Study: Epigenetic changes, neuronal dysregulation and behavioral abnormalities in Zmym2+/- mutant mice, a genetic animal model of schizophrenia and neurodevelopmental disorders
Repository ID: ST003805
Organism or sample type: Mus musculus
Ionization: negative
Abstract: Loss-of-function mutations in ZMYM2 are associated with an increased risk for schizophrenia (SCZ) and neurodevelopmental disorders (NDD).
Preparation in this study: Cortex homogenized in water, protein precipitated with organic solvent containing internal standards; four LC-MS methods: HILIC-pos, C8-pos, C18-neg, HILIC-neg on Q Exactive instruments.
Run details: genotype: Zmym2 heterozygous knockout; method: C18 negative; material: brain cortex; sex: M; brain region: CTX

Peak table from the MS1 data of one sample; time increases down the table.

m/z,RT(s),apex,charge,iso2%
212.044,1,3.4e5,-,-
212.104,3,3.7e5,1,-
214.080,9,6.1e5,-,-
212.103,9,3.6e5,-,-
212.107,13,4.3e5,1,-
212.058,15,3.6e5,-,-
212.043,18,4.6e5,-,-
212.107,18,4.4e5,-,-
212.085,18,1.1e6,-,-
214.079,18,5.0e5,1,6
212.119,18,3.6e5,-,-
212.028,18,3.3e5,-,-
214.080,19,5.2e5,-,-
94.981,20,3.8e5,-,-
241.899,20,1.8e6,-,-
146.939,20,1.5e6,-,-
190.928,20,1.3e6,-,-
195.906,20,7.3e5,-,-
243.899,20,6.9e5,-,-
188.913,20,5.6e5,-,-
207.918,20,4.4e5,-,-
240.911,20,4.1e5,-,-
144.923,20,4.1e5,-,-
224.908,20,3.9e5,-,-
102.949,20,3.6e5,-,-
213.078,21,9.6e5,-,-
146.962,22,3.6e5,-,-
88.988,22,8.8e5,-,-
103.920,22,7.5e5,-,-
140.986,22,7.1e5,-,-
231.894,22,6.5e5,-,-
180.912,22,4.7e5,-,-
196.976,23,2.6e6,1,-
172.991,23,1.9e6,-,-
87.925,23,6.9e5,-,-
121.029,23,4.4e5,-,-
208.937,23,4.2e5,-,-
163.986,23,3.7e5,2,-
164.947,23,3.4e5,-,-
88.988,25,8.2e5,-,-
140.986,25,7.5e5,-,-
187.905,25,4.7e5,-,-
87.008,26,3.6e5,-,-
89.024,26,1.1e6,-,-
140.986,26,6.7e5,-,-
103.920,26,6.6e5,-,-
138.971,27,3.9e5,-,-
89.024,27,1.1e6,-,-
103.920,28,6.3e5,-,-
98.956,29,8.2e5,-,-
140.986,29,7.4e5,-,-
103.920,29,6.8e5,-,-
146.962,29,3.3e5,1,-
226.986,29,4.1e5,-,-
180.981,30,1.4e6,-,-
152.986,30,3.7e5,-,-
122.976,30,7.2e5,-,-
103.920,30,6.1e5,-,-
121.029,31,3.5e5,-,-
225.926,32,3.5e5,-,-
130.984,32,1.8e6,-,-
164.935,32,1.7e6,1,-
175.968,33,2.8e6,-,-
159.979,33,1.1e6,1,-
322.941,33,7.0e5,1,27
261.954,33,6.7e5,1,32
188.971,33,5.8e5,-,-
258.979,33,4.9e5,1,26
416.932,33,4.6e5,1,29
320.954,33,4.6e5,1,29
177.966,33,3.7e5,-,-
262.930,33,3.5e5,-,-
278.944,33,3.4e5,1,-
286.974,33,2.6e6,1,27
172.994,33,1.6e6,1,17
386.939,33,8.8e5,-,-
149.937,33,7.4e5,-,-
402.916,33,6.5e5,1,29
400.954,33,6.1e5,1,40
208.961,33,5.8e5,-,-
270.943,33,5.8e5,1,30
146.961,33,5.8e5,-,-
235.922,33,4.3e5,-,-
387.940,33,4.3e5,-,-
300.990,33,4.0e5,-,-
421.887,33,3.6e5,1,29
388.936,33,3.2e5,1,23
174.956,33,2.4e6,1,-
288.936,33,2.0e6,1,16
244.964,33,1.6e6,1,37
114.989,33,1.3e6,1,14
303.964,33,1.1e6,1,27
324.897,33,1.1e6,1,12
307.907,33,1.1e6,1,16
302.952,33,9.1e5,1,15
341.887,33,7.7e5,1,16
305.926,33,7.6e5,-,-
279.912,33,6.0e5,-,-
321.922,33,4.4e5,-,-
296.902,33,3.6e5,1,-
186.974,33,3.4e5,-,-
130.984,33,1.8e6,1,15
244.897,33,1.0e6,-,-
136.940,33,9.6e5,-,-
156.963,33,8.3e5,-,-
278.915,33,7.9e5,1,37
147.921,33,6.2e5,-,-
183.917,33,5.6e5,-,-
227.907,33,4.9e5,-,-
148.950,33,4.5e5,1,42
193.926,33,4.4e5,-,-
191.946,34,7.1e5,-,-
198.904,34,4.6e5,-,-
155.893,34,3.5e5,-,-
186.970,35,3.7e5,-,-
232.922,35,3.5e5,-,-
259.078,35,6.6e5,1,14
324.092,35,3.4e5,-,-
225.099,36,2.6e6,1,6
226.966,36,2.1e6,1,14
294.953,36,8.3e5,1,13
362.941,36,4.7e5,-,-
230.075,36,4.7e5,-,-
164.947,36,4.1e5,-,-
240.981,36,3.8e5,-,-
307.102,36,1.0e6,1,-
378.915,36,6.9e5,1,19
186.929,36,5.6e5,-,-
310.927,36,5.2e5,-,-
254.917,36,3.6e5,-,-
262.918,36,3.5e5,-,-
173.104,36,2.4e6,-,-
270.890,36,6.9e5,-,-
394.889,36,5.6e5,-,-
140.980,36,4.5e5,-,-
330.906,36,4.0e5,-,-
154.062,36,3.5e5,-,-
213.085,37,2.9e6,1,-
241.091,37,1.8e6,1,-
131.082,37,1.2e6,-,-
145.949,37,1.1e6,-,-
293.086,37,6.6e5,-,-
365.034,37,5.4e5,-,-
433.021,37,4.9e5,-,-
281.924,37,4.3e5,-,-
346.880,37,4.1e5,-,-
349.911,37,3.6e5,-,-
349.060,37,3.5e5,-,-
381.859,37,3.4e5,-,-
297.898,37,3.3e5,-,-
517.836,37,3.3e5,-,-
468.896,37,1.0e6,-,-
448.995,37,5.6e5,-,-
384.935,37,5.0e5,-,-
536.883,37,4.0e5,-,-
464.969,37,3.8e5,-,-
409.014,37,3.7e5,-,-
477.001,37,3.6e5,-,-
316.947,37,2.3e6,-,-
620.844,37,5.5e5,-,-
257.065,37,5.2e5,-,-
381.008,37,4.6e5,-,-
365.885,37,4.5e5,-,-
532.956,37,3.9e5,-,-
393.040,37,3.7e5,-,-
704.806,37,6.6e5,-,-
263.097,37,5.1e5,-,-
516.982,37,3.6e5,-,-
560.962,37,3.5e5,-,-
600.943,37,3.5e5,-,-
636.818,38,1.5e6,1,-
552.857,38,1.4e6,1,20
229.059,38,7.8e5,-,-
722.778,38,4.9e5,-,-
804.742,38,1.1e6,1,38
788.768,38,5.7e5,1,41
249.963,38,4.1e5,-,-
616.917,38,3.4e5,-,-
650.834,38,7.4e5,1,21
822.714,38,7.3e5,-,-
818.757,38,4.9e5,-,-
360.953,38,3.5e5,-,-
821.717,38,3.3e5,-,-
652.792,38,2.9e6,-,-
720.780,38,1.3e6,1,-
498.885,38,1.3e6,1,21
414.924,38,7.0e5,-,-
566.872,38,6.5e5,-,-
484.870,39,3.2e6,1,16
400.908,39,2.0e6,-,-
582.846,39,1.5e6,1,26
654.790,39,9.0e5,-,-
265.937,39,7.9e5,1,-
330.963,39,6.8e5,-,-
680.823,39,5.4e5,-,-
482.911,39,4.3e5,-,-
736.754,39,2.4e6,1,45
262.976,39,1.5e6,-,-
820.715,39,1.4e6,-,-
113.989,39,1.1e6,-,-
